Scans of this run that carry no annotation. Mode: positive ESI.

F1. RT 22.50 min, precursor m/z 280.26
strong (>30%): 167.013 245.260 263.135
medium (5-30%): 150.031 155.858 167.946 172.197 196.236 200.975 202.018 221.194 223.955 238.204 253.233 262.175 265.248 269.045
weak (<5%): 95.089 114.011 164.958 198.165 251.046

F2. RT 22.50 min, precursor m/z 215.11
strong (>30%): 108.877 173.857 197.083
medium (5-30%): 95.066 127.065 155.103 158.102 159.118 168.834 171.152 173.073 182.946 187.110 194.032 198.094 202.954
weak (<5%): 144.102 150.177 155.805 157.098 162.202 200.165

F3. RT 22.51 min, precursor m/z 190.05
strong (>30%): 149.196 171.882
medium (5-30%): 132.949 144.847 148.163 158.008 170.861 173.169 177.932
weak (<5%): 108.049 119.113 145.957 166.917

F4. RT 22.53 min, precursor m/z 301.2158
strong (>30%): 255.238 265.185 283.116
medium (5-30%): 131.095 159.184 173.065 183.071 185.156 187.140 199.138 201.165 205.024 209.235 213.014 219.070 221.111 223.282 227.026 231.014 237.193 241.167 259.313

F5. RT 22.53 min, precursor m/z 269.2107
strong (>30%): 252.114
medium (5-30%): 155.022 156.037
weak (<5%): 224.246 225.127 226.009 228.738

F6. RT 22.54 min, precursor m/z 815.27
strong (>30%): 449.139 588.288
medium (5-30%): 516.068 570.406 589.708 597.884 769.450 779.368 796.354
weak (<5%): 424.417 514.447

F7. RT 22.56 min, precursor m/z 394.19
strong (>30%): 150.895 282.093 312.324 347.869 353.138 359.216 376.401
medium (5-30%): 128.040 134.144 138.037 186.092 211.837 269.954 281.042 286.157 292.162 293.781 336.070 349.237 357.943 366.122 377.364

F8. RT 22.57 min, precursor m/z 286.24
strong (>30%): 156.029 269.265
medium (5-30%): 118.085 134.039 158.179 161.036 164.128 204.241 221.945 229.157 245.307 254.278 256.286 258.068 265.032 265.949 267.269 271.194
weak (<5%): 134.862 215.133 250.167

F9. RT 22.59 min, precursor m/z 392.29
strong (>30%): 148.897 149.910
medium (5-30%): 166.907 167.978 261.035 261.751 279.024 279.753 280.260 356.112 374.128
weak (<5%): 207.065 224.966 259.259 286.210 301.853 323.061 330.907 344.173 360.329 375.031 382.379

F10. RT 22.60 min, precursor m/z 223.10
strong (>30%): 140.973 176.924
medium (5-30%): 80.971 94.880 112.923 121.023 123.153 135.019 205.090
weak (<5%): 83.081 84.976 105.070 109.076 144.986 149.014 155.110 163.123 179.057 181.108 202.122 207.055 223.096

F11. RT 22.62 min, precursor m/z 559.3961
strong (>30%): 291.172 292.119
medium (5-30%): 293.287 308.915 391.156 523.467 542.418 543.355
weak (<5%): 204.258 220.917 273.992 302.953 311.125 355.039 374.049 416.026 433.417 514.160 514.671 525.051 536.978 541.451

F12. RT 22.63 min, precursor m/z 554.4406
strong (>30%): 235.114 448.472 452.869 487.083 507.815 526.376 545.532
medium (5-30%): 335.161 357.198 409.989 435.042 436.108 438.973 472.217 495.125 537.033
weak (<5%): 282.750

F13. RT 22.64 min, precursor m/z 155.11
strong (>30%): 66.892 70.877 98.887 108.951 112.895
medium (5-30%): 54.914 56.929 72.984 80.881 82.928 85.051 90.941 93.011 94.945 97.030 110.898 113.844 125.059 137.063
weak (<5%): 107.090 119.063 127.043

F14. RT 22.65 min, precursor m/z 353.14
strong (>30%): 335.105
medium (5-30%): 108.093 226.924 228.820 233.176 239.053 241.048 251.204 267.043 271.125 286.983 307.208 310.124 311.254 312.069 317.385
weak (<5%): 225.946 235.043 236.088 305.336 308.026 336.343

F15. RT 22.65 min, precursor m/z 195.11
strong (>30%): 153.867 183.224
medium (5-30%): 124.898 133.071 135.031 136.029 163.186 167.045 177.008
weak (<5%): 88.908 122.926 136.929 138.008 139.010 148.940 152.079 153.077 166.079 167.941 177.865 179.999 183.983

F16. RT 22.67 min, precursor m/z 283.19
strong (>30%): 209.151
medium (5-30%): 197.075 227.015 247.232 265.126
weak (<5%): 95.109 122.887 134.099 135.096 152.908 175.192 205.074 212.210 223.038 225.180 241.171 241.898 251.156 255.142 266.115 268.209

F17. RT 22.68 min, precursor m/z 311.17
strong (>30%): 148.921
medium (5-30%): 265.083 269.197 269.791 275.311 282.980 293.144 294.121
weak (<5%): 135.147 137.149 150.949 171.122 185.011 214.873 217.033 228.960 250.189 250.983 253.045 261.112 267.066 285.157

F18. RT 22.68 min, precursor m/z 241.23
strong (>30%): 223.242
medium (5-30%): 97.105 123.094 157.135 160.137 182.984 191.176 196.132 198.974 200.037 205.192 213.240
weak (<5%): 76.873 111.048 124.942 126.951 132.168 161.114 173.959 187.110 197.030 201.067

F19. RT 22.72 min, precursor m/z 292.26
strong (>30%): 219.154
medium (5-30%): 231.990 236.011 251.047 274.251 278.265
weak (<5%): 103.028 148.169 161.084 162.091 173.072 176.072 180.017 209.083 222.282 234.900 248.231 248.973 250.150 264.084 275.118 276.047

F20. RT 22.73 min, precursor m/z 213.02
strong (>30%): 170.120
medium (5-30%): 118.980 152.156 166.886 171.045 185.071 195.057
weak (<5%): 81.080 93.939 97.107 99.055 106.906 111.060 138.931 141.030 141.983 153.133 156.951 171.985 194.080 196.050

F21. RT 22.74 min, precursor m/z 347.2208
strong (>30%): 329.062
medium (5-30%): 217.264 264.238 286.968 305.243 311.104 315.098 318.846 329.946
weak (<5%): 117.981 184.090 185.201 193.163 200.118 206.244 209.023 220.174 247.165 279.023 297.210 301.292 338.279

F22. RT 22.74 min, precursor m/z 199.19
strong (>30%): 181.029
medium (5-30%): 80.921 82.917 97.102 108.063 110.907 153.079 157.131 158.030 163.037 183.992
weak (<5%): 84.006 92.889 93.984 95.871 98.096 99.861 111.874 122.154 125.147 129.038 143.087

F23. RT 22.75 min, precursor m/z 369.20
strong (>30%): 327.098 351.162
medium (5-30%): 153.109 170.865 234.072 252.986 285.838 289.272 298.319 304.914 305.977 313.208 329.970 333.134 347.909 350.230 360.225
weak (<5%): 143.120 175.006 187.125 201.156 280.977

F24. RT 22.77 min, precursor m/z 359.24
strong (>30%): 317.912 341.190
medium (5-30%): 159.834 211.172 243.145 259.192 264.918 267.224 273.237 276.184 299.218 316.865 326.262 327.200 342.321
weak (<5%): 147.002 148.868 196.981 278.169 302.230 302.830 314.039

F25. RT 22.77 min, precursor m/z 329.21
strong (>30%): 287.776 297.205 311.304
medium (5-30%): 163.138 171.064 174.914 180.815 191.203 199.252 202.933 213.116 216.968 223.123 251.262 257.010 259.018 269.178 279.214 283.167 284.240 287.191 301.298

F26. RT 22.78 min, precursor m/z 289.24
strong (>30%): 213.057 214.866 221.029 239.259 247.938 271.161 271.942
medium (5-30%): 108.843 147.101 152.006 172.199 189.234 204.083 229.210 232.895 235.175 235.756 241.157 245.240 248.857 253.156 276.697

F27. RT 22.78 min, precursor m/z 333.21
strong (>30%): 297.089 315.181
medium (5-30%): 143.152 185.007 200.077 203.144 205.215 211.166 231.094 250.994 255.171 269.127 274.280 275.269 283.237 287.266 291.229 305.199 312.217 324.800
weak (<5%): 213.175 279.272

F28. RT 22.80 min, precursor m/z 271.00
strong (>30%): 225.820
medium (5-30%): 156.068 252.104 253.130
weak (<5%): 109.033 155.047 157.086 165.866 180.093 189.184 200.108 214.197 215.170 224.221 225.061 229.039 243.005 251.294 254.026

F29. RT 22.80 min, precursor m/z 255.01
strong (>30%): 130.133 237.160
medium (5-30%): 100.106 109.019 154.955 172.005 173.117 185.070 194.976 196.801 198.014 199.103 205.233 209.117 211.182 212.023 213.168 222.165 226.203 233.915
weak (<5%): 124.843 163.121

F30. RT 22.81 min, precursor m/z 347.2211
strong (>30%): 168.051 221.069 264.211 270.254 306.984 330.283 331.174
medium (5-30%): 121.036 134.115 149.011 177.164 202.058 206.237 234.948 278.332 278.945 288.876 315.900 317.165 318.290 319.009 332.711

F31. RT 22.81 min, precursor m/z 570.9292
strong (>30%): 318.860 554.991
medium (5-30%): 317.017 317.965 536.995 554.170 563.556
weak (<5%): 235.226 293.009 294.099 301.114 305.204 343.278 348.345 360.337 389.186 428.722 446.720 458.158 495.301 508.819 509.536

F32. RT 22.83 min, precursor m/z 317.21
strong (>30%): 299.068
medium (5-30%): 133.160 157.076 170.908 189.169 195.002 203.033 223.209 260.963 270.755 271.318 275.874 281.296
weak (<5%): 185.105 192.841 205.009 211.073 225.242 236.068 253.025 267.151 307.705

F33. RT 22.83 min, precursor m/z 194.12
strong (>30%): 135.014 166.058
medium (5-30%): 58.072 71.997 150.114 159.172 176.121 179.080
weak (<5%): 99.886 117.859 121.054 121.865 122.985 131.963 148.115 149.159 152.039 170.910 174.193 177.152

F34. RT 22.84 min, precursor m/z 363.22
strong (>30%): 280.254 321.721 345.218
medium (5-30%): 152.891 163.171 203.980 213.198 235.016 238.061 252.979 257.180 277.258 282.284 291.120 292.136 295.230 305.240 306.846 317.242 327.372 331.146 348.369

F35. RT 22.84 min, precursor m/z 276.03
strong (>30%): 168.971 169.942 235.002 257.934
medium (5-30%): 140.180 176.197 202.195 203.196 214.942 220.231 232.116 244.005 248.250 253.960 257.305 259.031 261.165
weak (<5%): 136.863 154.121 159.098 191.163 199.111

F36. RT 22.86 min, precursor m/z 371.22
strong (>30%): 128.849 146.938 240.962 259.125 273.253 301.030 335.253 339.405 353.274
medium (5-30%): 220.008 246.312 271.225 290.035 293.290 311.224 325.019 327.711 328.242 329.278 332.800 344.388 361.744

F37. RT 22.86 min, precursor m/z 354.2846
strong (>30%): 102.904 104.051 174.997 175.849 295.360 300.100 314.239 323.253 331.333 331.952 337.095 337.879
medium (5-30%): 172.066 190.908 254.969 256.232 267.065 299.303 309.244 322.677 333.044 336.391

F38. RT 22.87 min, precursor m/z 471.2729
strong (>30%): 453.214 454.264
medium (5-30%): 218.016 431.111
weak (<5%): 177.913 219.065 220.027 235.208 262.978 269.118 275.287 283.219 323.139 338.787 393.425 418.386 427.305 428.076 436.366 444.016 447.951 449.174

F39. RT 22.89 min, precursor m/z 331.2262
strong (>30%): 281.139 299.240 313.203
medium (5-30%): 129.012 145.046 169.062 187.171 236.856 239.141 253.131 295.205
weak (<5%): 135.130 137.143 151.053 183.132 203.180 235.298 241.181 257.024 263.208 300.858 303.220

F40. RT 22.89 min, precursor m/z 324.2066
strong (>30%): 268.130 269.070
medium (5-30%): 307.181
weak (<5%): 107.015 212.027 213.232 255.321 282.212 284.015 289.279 309.135 311.164

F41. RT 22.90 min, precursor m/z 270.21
strong (>30%): 252.038
medium (5-30%): 155.120 156.164 214.125 225.806 234.236
weak (<5%): 159.198 163.870 180.089 199.124 202.043 206.094 220.269 229.077 254.150 255.134

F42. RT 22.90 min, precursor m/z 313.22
strong (>30%): 263.193 281.155
medium (5-30%): 145.047 197.122 271.211 295.009
weak (<5%): 159.073 169.214 183.151 185.155 195.129 199.079 205.005 217.091 225.182 238.785 253.149 257.299 267.237 277.098 285.050 296.162

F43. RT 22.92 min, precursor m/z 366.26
strong (>30%): 284.338 313.214 331.138
medium (5-30%): 131.089 134.093 205.161 237.203 255.167 259.080 263.264 281.354 299.182 307.038 320.383 324.236 347.203 347.818 348.817 351.204
weak (<5%): 185.029 211.253 349.370

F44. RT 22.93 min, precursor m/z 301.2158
strong (>30%): 265.117 283.191
medium (5-30%): 117.063 131.000 159.153 161.132 173.154 180.937 185.110 187.215 195.074 197.254 199.176 201.150 208.976 223.179 227.112 237.196 241.179 245.119 255.249 259.089

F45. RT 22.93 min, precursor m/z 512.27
strong (>30%): 303.680 383.892 430.436 433.453 453.272 475.557 484.826 494.223 495.107
medium (5-30%): 296.136 329.096 338.112 431.228 448.194 456.113 471.010 476.795 480.862
weak (<5%): 311.000 367.333

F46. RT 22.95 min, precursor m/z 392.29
strong (>30%): 148.932 149.909 279.924
medium (5-30%): 167.029 168.045 201.129 279.118 350.311 374.134
weak (<5%): 206.236 253.315 261.992 264.180 270.073 303.345 329.199 334.232 347.323 349.224 350.998 356.058 362.101

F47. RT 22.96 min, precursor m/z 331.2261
strong (>30%): 282.108 300.216 314.122 315.004
medium (5-30%): 129.017 149.131 159.901 166.161 167.002 171.082 185.185 188.236 200.230 231.842 236.177 238.171 276.248 286.333 290.993 296.180
weak (<5%): 187.034 253.136

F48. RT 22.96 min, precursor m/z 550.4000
strong (>30%): 503.972 531.866 532.492 533.259 541.608 543.026
medium (5-30%): 282.046 291.143 306.336 342.973 357.133 383.783 388.201 404.197 465.757 469.442 474.873 496.169 513.366 536.979
weak (<5%): 413.250 422.333

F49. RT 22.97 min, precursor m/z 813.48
strong (>30%): 587.390 813.482
medium (5-30%): 249.230 285.195 459.163 477.698 534.285 543.306 569.290 717.613 759.118
weak (<5%): 480.127 537.445

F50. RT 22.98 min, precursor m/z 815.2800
strong (>30%): 439.072 486.489 588.291 597.571 672.113 718.631 769.073 773.627
medium (5-30%): 469.526 517.116 538.533 588.819 697.611 769.590 778.546

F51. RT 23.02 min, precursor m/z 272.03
strong (>30%): 244.017
medium (5-30%): 226.919 257.022
weak (<5%): 189.059 215.275 225.793 229.011 253.125 254.124

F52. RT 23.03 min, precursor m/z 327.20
strong (>30%): 295.189 309.168
medium (5-30%): 129.153 148.998 152.990 170.989 213.202 215.034 228.086 233.049 251.037 267.095 268.895 271.144 281.102 284.275 285.286 291.146 298.980 303.719
weak (<5%): 229.193 310.044

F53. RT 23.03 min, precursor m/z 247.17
strong (>30%): 104.890
medium (5-30%): 83.064 123.968 124.994 145.124 187.212 190.999 200.913 211.122 215.195 219.245 226.166 229.158 230.140 231.997 237.233
weak (<5%): 88.882 109.031 171.061 173.127 202.144 218.075

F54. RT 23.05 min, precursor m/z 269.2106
strong (>30%): 155.003 251.104
medium (5-30%): 107.050
weak (<5%): 95.111 118.834 133.170 149.161 163.175 175.124 195.071 199.013 219.136 223.019 227.226 227.758 233.145 237.011 239.080 241.058 256.911

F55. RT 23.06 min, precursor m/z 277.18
strong (>30%): 227.061 235.030 259.191
medium (5-30%): 138.181 161.003 170.943 173.023 191.113 195.093 210.172 213.199 217.127 217.985 221.214 223.244 230.061 232.123 235.978 243.918 245.193 256.270 260.257

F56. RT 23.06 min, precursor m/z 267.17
strong (>30%): 154.887 210.944 249.126
medium (5-30%): 109.069 217.259 226.028 235.247
weak (<5%): 80.952 93.056 135.151 153.001 161.176 177.994 181.112 197.242 207.126 208.125 213.180 221.079 225.120 230.927 250.110

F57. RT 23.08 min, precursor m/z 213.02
strong (>30%): 170.138
medium (5-30%): 118.890 152.063 166.936 171.091 171.951 195.012 198.013
weak (<5%): 87.915 104.994 113.129 121.018 128.872 137.081 143.083 166.135 176.087 177.080 194.243 209.921

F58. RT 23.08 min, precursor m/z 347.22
strong (>30%): 264.202 315.065 329.163
medium (5-30%): 118.035 128.871 147.117 180.812 189.106 200.137 201.116 203.201 213.242 217.105 227.060 230.994 265.215 271.037 279.073 293.226 301.262 311.208 319.082

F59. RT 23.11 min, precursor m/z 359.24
strong (>30%): 299.196 341.196
medium (5-30%): 185.145 186.183 214.204 216.168 217.262 227.050 246.055 251.007 256.136 277.182 278.000 313.361 315.333 316.951 318.009 318.895 323.388 340.289
weak (<5%): 179.198 259.281

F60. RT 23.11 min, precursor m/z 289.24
strong (>30%): 271.148
medium (5-30%): 145.086 158.075 161.138 177.162 189.159 203.138 215.116 220.991 222.896 229.097 229.886 243.123 247.888 272.329 275.255
weak (<5%): 175.084 241.035 253.218 257.249 261.201 274.284

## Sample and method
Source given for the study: sea water
MS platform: TSQ Vantage (Thermo Scientific)
Sample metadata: material: surface seawater; method: reverse phase LC, TSQ Vantage SRM, ESI; setting: coastal bay, surface water
Study: MetaboLights MTBLS293 - GNPS Metabolites from surface seawater collected in Narragansett Bay
